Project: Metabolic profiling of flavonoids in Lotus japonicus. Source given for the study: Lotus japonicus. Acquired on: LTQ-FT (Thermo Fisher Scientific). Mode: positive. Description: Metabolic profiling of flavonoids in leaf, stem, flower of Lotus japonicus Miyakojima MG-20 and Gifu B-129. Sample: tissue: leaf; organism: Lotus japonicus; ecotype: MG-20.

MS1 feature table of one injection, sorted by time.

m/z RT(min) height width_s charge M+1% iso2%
266.2324 15.87 2.3e4 5 - - -
1125.6411 15.94 7.8e4 3 - - -
376.0379 15.95 4.5e4 17 - - -
266.2324 15.98 2.1e4 5 - - -
540.6087 16.01 2.6e4 3 - - -
1101.6544 16.03 1.4e4 8 - - -
1140.6169 16.05 2.0e4 2 - - -
378.0350 16.06 3.6e4 12 - - -
550.8484 16.08 1.3e4 7 - - -
611.2875 16.08 1.5e4 7 - - -
249.2059 16.09 2.8e4 5 - - -
266.2323 16.11 1.8e4 4 - - -
540.6123 16.12 1.4e4 4 - - -
550.8484 16.15 1.4e4 15 - - -
1140.6113 16.19 4.3e4 3 - - -
376.0378 16.22 3.9e4 6 - - -
266.2324 16.28 2.2e4 7 - - -
1101.6546 16.28 1.5e4 10 - - -
249.2059 16.29 2.5e4 12 - - -
514.1814 16.35 1.5e4 8 - - -
249.2058 16.37 2.6e4 5 - - -
376.0379 16.40 4.6e4 54 - - -
266.2323 16.42 2.0e4 3 - - -
286.0671 16.43 4.3e4 3 - - -
540.6106 16.43 1.4e4 5 - - -
570.8293 16.43 1.4e4 4 - - -
390.6388 16.43 4.0e4 7 - - -
561.8395 16.43 4.0e4 76 1 27 -
514.1917 16.45 6.4e4 8 2 43 -
265.1392 16.45 6.3e4 12 - - -
270.0946 16.45 3.6e4 9 - - -
637.7442 16.45 3.4e4 7 - - -
517.2002 16.45 3.1e4 8 - - -
522.1779 16.45 2.3e4 7 - - -
495.2182 16.45 2.1e4 9 - - -
579.1705 16.45 1.7e4 10 - - -
761.2968 16.46 1.5e4 4 - - -
562.3414 16.47 2.8e4 122 - - -
249.2058 16.47 2.8e4 6 - - -
506.2030 16.47 1.4e4 6 - - -
398.6251 16.47 1.4e4 6 - - -
638.2454 16.48 2.2e4 7 - - -
378.0349 16.48 4.3e4 9 - - -
390.6390 16.48 3.2e4 4 2 29 -
249.2057 16.53 2.7e4 4 - - -
286.0696 16.54 4.6e4 3 - - -
550.8482 16.55 1.4e4 17 - - -
816.9843 16.56 3.4e4 25 - - -
814.9874 16.56 3.3e4 30 - - -
266.2324 16.56 2.1e4 5 - - -
810.3889 16.59 5.7e4 3 - - -
1101.6544 16.59 1.4e4 8 - - -
266.2322 16.62 2.1e4 3 - - -
249.2058 16.67 2.7e4 9 - - -
266.2325 16.70 2.3e4 8 - - -
550.8476 16.72 1.3e4 8 - - -
378.0350 16.76 4.5e4 46 - - -
561.8320 16.76 1.4e4 5 - - -
1101.6544 16.78 1.4e4 5 - - -
266.2322 16.84 1.8e4 5 - - -
249.2058 16.91 3.1e4 8 - - -
266.2324 16.91 2.0e4 5 - - -
271.1878 16.91 1.7e4 7 - - -
380.0321 16.91 1.6e4 77 - - -
610.2708 16.91 5.7e4 3 - - -
1139.6075 16.95 3.9e4 2 - - -
1140.6033 17.02 3.2e4 2 - - -
249.2059 17.08 3.0e4 9 - - -
266.2325 17.09 2.1e4 6 - - -
249.2059 17.14 3.0e4 4 - - -
551.3516 17.16 2.7e4 140 - - -
271.1878 17.16 1.3e4 4 - - -
249.2059 17.20 2.8e4 5 - - -
550.8480 17.20 1.4e4 20 - - -
611.2878 17.26 1.4e4 7 - - -
570.3234 17.29 2.5e4 4 - - -
561.8317 17.30 1.4e4 8 - - -
207.1591 17.32 8.3e4 4 - - -
249.2059 17.33 2.9e4 9 - - -
1140.6137 17.37 2.4e4 4 - - -
1139.6033 17.40 5.3e4 4 - - -
1101.6546 17.41 1.5e4 14 - - -
249.2058 17.42 3.0e4 5 1 17 -
266.2324 17.45 2.2e4 14 - - -
810.3976 17.48 3.2e4 3 - - -
207.1567 17.51 8.9e4 3 - - -
380.0297 17.53 4.2e4 2 - - -
540.6129 17.56 1.4e4 3 - - -
249.2059 17.56 3.3e4 11 1 16 -
561.8317 17.58 1.4e4 13 - - -
550.8482 17.63 1.4e4 21 - - -
379.0411 17.63 3.3e4 3 - - -
811.9198 17.65 1.6e4 7 - - -
1103.6632 17.65 1.4e4 2 - - -
378.0349 17.69 4.3e4 12 - - -
266.2324 17.70 2.1e4 6 - - -
271.1878 17.74 1.7e4 13 - - -
376.0379 17.75 4.5e4 32 - - -
249.2059 17.78 2.6e4 7 - - -
1101.6539 17.80 1.5e4 6 - - -
562.8327 17.81 2.2e4 3 - - -
266.2324 17.81 2.7e4 10 - - -
284.1102 17.89 1.4e4 6 - - -
279.1549 17.91 2.0e4 7 - - -
380.0326 17.92 6.8e4 3 - - -
377.0404 17.92 3.8e4 3 - - -
249.2058 17.92 2.7e4 7 - - -
1101.6545 17.95 1.5e4 6 - - -
378.0349 17.97 4.1e4 6 - - -
266.2323 17.99 2.2e4 5 - - -
249.2059 18.00 2.9e4 7 1 17 -
378.0348 18.06 4.5e4 5 - - -
376.0379 18.06 4.0e4 7 - - -
561.8316 18.06 1.3e4 7 - - -
266.2324 18.08 2.2e4 5 - - -
249.2058 18.11 2.9e4 4 - - -
379.0362 18.12 2.0e4 3 - - -
378.0349 18.13 4.6e4 6 - - -
550.8480 18.14 1.5e4 5 - - -
282.0944 18.14 1.4e4 4 - - -
561.8314 18.17 1.6e4 16 - - -
277.1392 18.19 2.7e4 9 - - -
609.2684 18.19 1.4e4 4 - - -
344.0670 18.20 2.3e4 2 - - -
379.0368 18.21 4.2e4 3 - - -
282.0947 18.24 1.3e4 5 - - -
610.2672 18.25 8.3e4 5 - - -
552.1413 18.25 2.3e4 7 - - -
609.2684 18.28 1.6e4 9 - - -
378.0349 18.30 4.6e4 10 - - -
376.0379 18.30 4.5e4 30 - - -
266.2324 18.30 2.1e4 15 - - -
414.2849 18.31 1.8e4 9 - - -
271.1877 18.36 1.3e4 8 - - -
818.9812 18.38 1.7e4 29 - - -
817.9888 18.39 1.5e4 8 - - -
815.9910 18.39 1.3e4 39 - - -
380.0320 18.42 5.5e4 3 - - -
249.2057 18.42 2.7e4 5 - - -
550.8482 18.42 1.6e4 25 - - -
378.0349 18.49 4.5e4 23 - - -
561.8319 18.52 1.3e4 11 - - -
249.2059 18.53 3.0e4 5 - - -
1141.6100 18.56 1.6e4 4 - - -
1125.6513 18.57 6.8e4 2 - - -
249.2058 18.58 3.3e4 6 - - -
1101.6551 18.58 1.4e4 5 - - -
1139.6066 18.59 5.6e4 4 - - -
611.2854 18.64 1.7e4 4 - - -
266.2324 18.66 2.3e4 11 - - -
550.8467 18.66 1.4e4 4 - - -
1101.6542 18.69 1.6e4 4 - - -
266.2323 18.71 2.1e4 4 - - -
249.2058 18.72 3.2e4 6 - - -
376.0379 18.74 4.8e4 12 - - -
550.8477 18.74 1.3e4 6 - - -
282.0963 18.78 5.5e4 3 - - -
380.0323 18.78 3.0e4 4 - - -
266.2323 18.82 2.2e4 6 - - -
376.0377 18.83 4.7e4 4 - - -
249.2058 18.85 2.7e4 6 1 26 -
379.0352 18.87 4.7e4 3 - - -
278.1425 18.88 1.4e4 5 - - -
1103.6633 18.90 2.0e4 3 - - -
249.2058 18.91 2.8e4 4 - - -
561.8315 18.92 1.9e4 51 - - -
551.3544 18.93 5.3e4 3 - - -
298.0685 18.94 4.0e4 7 - - -
1101.6545 18.94 1.5e4 4 - - -
546.1778 18.96 3.4e4 14 2 58 -
530.2029 18.96 2.3e4 11 2 70 -
278.1425 18.96 2.0e4 5 - - -
797.2967 18.96 1.3e4 9 - - -
1139.6073 18.97 3.9e4 4 - - -
667.7450 18.97 9.1e4 10 2 56 -
519.2182 18.97 4.5e4 13 1 28 -
536.2448 18.97 3.6e4 15 1 27 -
409.1406 18.97 2.1e4 17 - - -
572.1296 18.97 1.5e4 14 - - -
416.6252 19.00 1.8e4 10 - - -
550.1750 19.00 1.6e4 12 2 53 -
541.1908 19.00 1.4e4 7 - - -
376.0379 19.02 4.9e4 11 1 20 -
249.2058 19.02 2.8e4 7 - - -
421.6232 19.03 3.8e4 3 - - -
550.8479 19.03 1.4e4 18 - - -
611.2872 19.03 1.4e4 38 - - -
1140.6024 19.04 2.0e4 4 - - -
603.1707 19.05 2.0e4 21 - - -
378.0349 19.07 4.3e4 18 - - -
266.2322 19.07 2.2e4 4 - - -
344.0655 19.07 1.4e4 5 - - -
1140.6136 19.11 2.4e4 4 - - -
1101.6551 19.11 1.5e4 5 - - -
546.6763 19.14 1.7e4 3 - - -
378.0348 19.14 4.7e4 4 - - -
266.2323 19.14 2.2e4 5 - - -
278.1426 19.16 1.5e4 6 - - -
810.3983 19.17 7.5e4 3 - - -
379.0399 19.17 3.9e4 3 - - -
344.0628 19.17 2.9e4 3 - - -
811.9191 19.17 2.4e4 8 - - -
569.8181 19.18 1.5e4 2 - - -
380.0319 19.19 1.7e4 9 - - -
562.3333 19.19 1.3e4 18 - - -
377.0434 19.20 4.0e4 2 - - -
378.0349 19.21 4.6e4 7 - - -
271.1877 19.21 1.5e4 4 - - -
610.2755 19.23 4.7e4 4 - - -
249.2058 19.27 3.2e4 3 - - -
812.9900 19.27 1.4e4 27 - - -
342.1755 19.29 3.3e4 4 - - -
347.1310 19.29 1.3e4 9 - - -
376.0379 19.30 5.1e4 23 - - -
1101.6546 19.30 1.6e4 12 - - -
266.2324 19.32 2.5e4 8 - - -
380.0334 19.33 4.9e4 3 - - -
814.9869 19.33 3.1e4 27 1 38 98
818.9818 19.33 2.0e4 18 - - -
540.6125 19.36 1.3e4 2 - - -
342.1757 19.36 2.9e4 6 - - -
271.1877 19.36 1.3e4 4 - - -
249.2058 19.40 3.3e4 4 - - -
266.2324 19.43 2.5e4 8 - - -
1139.6081 19.44 7.2e4 2 1 53 -
271.1878 19.46 1.4e4 7 - - -
1120.7278 19.49 2.8e4 135 - - -
249.2058 19.50 3.4e4 5 - - -
260.1122 19.50 2.5e4 5 - - -
388.6415 19.50 1.7e4 4 - - -
298.0682 19.52 4.0e4 4 - - -
501.2053 19.52 1.7e4 8 - - -
518.1941 19.53 3.5e4 7 2 69 -
417.1254 19.53 1.3e4 5 - - -
278.1422 19.57 4.4e4 6 - - -
531.2037 19.57 2.1e4 6 - - -
283.0977 19.57 1.6e4 4 - - -
269.0958 19.58 5.5e4 5 - - -
261.1153 19.58 2.5e4 5 - - -
249.2058 19.58 2.3e4 5 - - -
550.8481 19.58 1.6e4 24 - - -
283.0979 19.60 4.0e4 4 - - -
269.3454 19.60 1.7e4 6 - - -
376.0378 19.61 5.3e4 7 - - -
270.5997 19.61 2.0e4 5 - - -
422.6199 19.61 1.8e4 15 - - -
1101.6538 19.61 1.7e4 10 - - -
551.6747 19.63 2.9e4 11 - - -
531.1966 19.63 1.5e4 8 - - -
542.2035 19.64 8.6e4 19 - - -
259.6093 19.64 3.7e4 5 - - -
270.6001 19.64 3.1e4 8 - - -
562.3335 19.65 2.0e4 5 - - -
539.6962 19.66 3.9e4 17 - - -
545.6739 19.66 3.1e4 17 - - -
541.1909 19.67 5.3e4 10 - - -
420.6222 19.67 3.9e4 20 - - -
550.6769 19.67 3.6e4 16 - - -
269.3467 19.67 3.6e4 10 - - -
270.6003 19.67 3.0e4 6 - - -
421.6219 19.68 7.7e4 3 - - -
422.1656 19.69 9.3e4 12 1 15 -
259.6092 19.69 3.9e4 5 - - -
557.1738 19.69 3.1e4 16 - - -
552.1727 19.69 3.0e4 12 - - -
543.1761 19.69 1.9e4 10 - - -
300.0683 19.70 7.3e4 4 - - -
269.0961 19.70 7.7e4 9 - - -
409.1406 19.70 4.4e4 25 - - -
537.2482 19.70 2.8e4 16 - - -
659.7554 19.70 2.0e4 7 - - -
563.1824 19.70 1.8e4 21 - - -
546.6798 19.72 8.7e4 19 - - -
416.6252 19.72 7.1e4 21 2 36 -
278.1425 19.72 6.8e4 4 - - -
797.2967 19.72 3.3e4 22 2 78 -
266.2324 19.72 1.7e4 7 - - -
421.1240 19.72 1.6e4 5 - - -
660.7501 19.72 1.5e4 9 - - -
675.7304 19.73 3.6e4 13 - - -
269.3468 19.73 3.4e4 6 - - -
270.6005 19.73 3.2e4 6 - - -
400.6501 19.73 2.9e4 14 - - -
675.2260 19.73 2.0e4 5 - - -
660.2549 19.74 1.6e4 5 - - -
261.1160 19.75 3.8e4 4 - - -
540.1880 19.75 2.6e4 12 - - -
668.7475 19.75 2.2e4 10 - - -
551.1731 19.76 4.3e4 16 - - -
519.2084 19.76 3.3e4 3 - - -
283.0980 19.76 3.1e4 9 - - -
676.2322 19.76 1.7e4 7 - - -
249.2059 19.78 2.9e4 6 - - -
531.1969 19.78 1.5e4 10 - - -
417.1266 19.79 3.1e4 4 - - -
609.2681 19.81 2.0e4 5 - - -
572.1295 19.81 1.9e4 14 - - -
547.1815 19.82 1.7e4 5 - - -
266.2322 19.82 1.7e4 3 - - -
376.0379 19.87 5.5e4 12 - - -
603.1708 19.87 2.5e4 12 - - -
380.0311 19.88 4.7e4 2 - - -
811.9189 19.89 1.5e4 21 - - -
379.0360 19.90 3.8e4 3 - - -
266.2323 19.90 2.7e4 6 - - -
550.8482 19.90 1.4e4 17 - - -
890.3668 19.90 1.3e4 8 - - -
377.0436 19.91 4.2e4 3 - - -
570.3265 19.91 4.0e4 3 - - -
400.6534 19.93 6.1e4 4 - - -
620.1603 19.93 1.4e4 7 - - -
249.2059 19.93 3.0e4 9 - - -
380.0319 19.93 1.8e4 5 - - -
812.9896 19.96 1.5e4 25 - - -
378.0348 19.98 4.9e4 4 - - -
266.2323 19.98 2.5e4 5 - - -
1141.6190 19.99 2.1e4 3 - - -
376.0378 20.00 5.4e4 9 - - -
561.8314 20.00 2.0e4 43 - - -
271.1877 20.00 1.3e4 3 - - -
540.6160 20.02 4.9e4 3 - - -
1140.6038 20.02 3.5e4 4 - - -
611.2839 20.04 2.6e4 3 - - -
380.0320 20.04 1.8e4 11 - - -
818.9814 20.04 1.5e4 32 - - -
1101.6545 20.06 1.7e4 18 - - -
249.2058 20.07 2.8e4 8 - - -
266.2324 20.07 2.1e4 5 - - -
1125.6378 20.10 8.1e4 5 - - -
344.0657 20.10 2.4e4 3 - - -
271.1877 20.12 1.6e4 6 - - -
562.3333 20.14 1.5e4 40 - - -
378.0349 20.15 5.2e4 20 - - -
609.2683 20.15 1.6e4 9 1 29 -
1123.6386 20.18 4.9e4 9 - - -
266.2323 20.18 2.3e4 3 - - -
271.1876 20.18 1.5e4 4 - - -
550.8481 20.18 1.4e4 27 - - -
376.0378 20.20 4.7e4 9 - - -
1140.6154 20.21 2.4e4 4 - - -
277.1392 20.23 3.0e4 7 - - -
266.2323 20.23 2.6e4 3 - - -
266.2324 20.36 2.7e4 9 - - -
561.8317 20.39 1.7e4 9 - - -
277.1392 20.42 2.6e4 9 - - -
610.2729 20.43 3.9e4 4 - - -
376.0379 20.47 4.9e4 16 - - -
1101.6543 20.47 1.8e4 8 - - -
266.2323 20.48 2.0e4 4 - - -
271.1877 20.50 1.9e4 6 - - -
380.0309 20.52 4.9e4 7 - - -
249.2058 20.53 3.5e4 5 - - -
1140.6080 20.54 4.5e4 2 - - -
260.1127 20.54 2.5e4 8 - - -
266.2324 20.56 2.6e4 8 - - -
550.8476 20.64 1.4e4 11 - - -
810.3889 20.65 6.7e4 4 - - -
811.9168 20.65 2.3e4 5 - - -
249.2058 20.65 3.0e4 5 - - -
1101.6540 20.67 1.7e4 8 - - -
277.1392 20.68 1.7e4 5 - - -
378.0349 20.72 4.7e4 8 - - -
271.1876 20.72 1.6e4 6 - - -
570.3246 20.73 4.6e4 3 - - -
561.8316 20.73 1.6e4 70 2 72 -
550.8482 20.73 1.4e4 8 - - -
266.2324 20.75 2.7e4 9 - - -
271.1878 20.76 1.5e4 8 - - -
610.2653 20.79 4.4e4 3 - - -
1140.6127 20.79 3.4e4 4 - - -
260.1127 20.83 2.3e4 5 - - -
380.0328 20.83 4.5e4 3 - - -
1139.6081 20.87 5.6e4 4 - - -
249.2058 20.87 2.9e4 7 - - -
260.1127 20.87 2.7e4 3 - - -
1101.6538 20.87 1.8e4 19 - - -
550.8484 20.87 1.4e4 25 - - -
378.0349 20.89 4.8e4 12 - - -
249.2059 20.94 3.3e4 8 - - -
271.1877 20.94 1.5e4 3 - - -
266.2324 20.95 2.8e4 13 - - -
260.1126 20.95 2.1e4 6 - - -
1140.6083 21.01 4.3e4 3 - - -
376.0379 21.03 5.1e4 40 - - -
271.1878 21.05 1.8e4 9 - - -
810.3860 21.07 8.6e4 4 - - -
380.0314 21.07 5.5e4 4 1 33 -
378.0348 21.08 4.5e4 6 - - -
277.1391 21.12 1.3e4 7 - - -
249.2058 21.15 3.3e4 9 - - -
266.2324 21.17 2.3e4 4 - - -
271.1877 21.17 1.4e4 5 - - -
260.1127 21.19 2.1e4 4 - - -
595.9735 21.25 2.3e4 6 - - -
1139.6086 21.26 5.6e4 4 - - -
249.2058 21.26 2.9e4 6 - - -
260.1127 21.26 1.5e4 3 - - -
715.1666 21.27 3.7e4 9 - - -
376.0379 21.30 4.9e4 10 - - -
715.3668 21.30 4.3e4 4 - - -
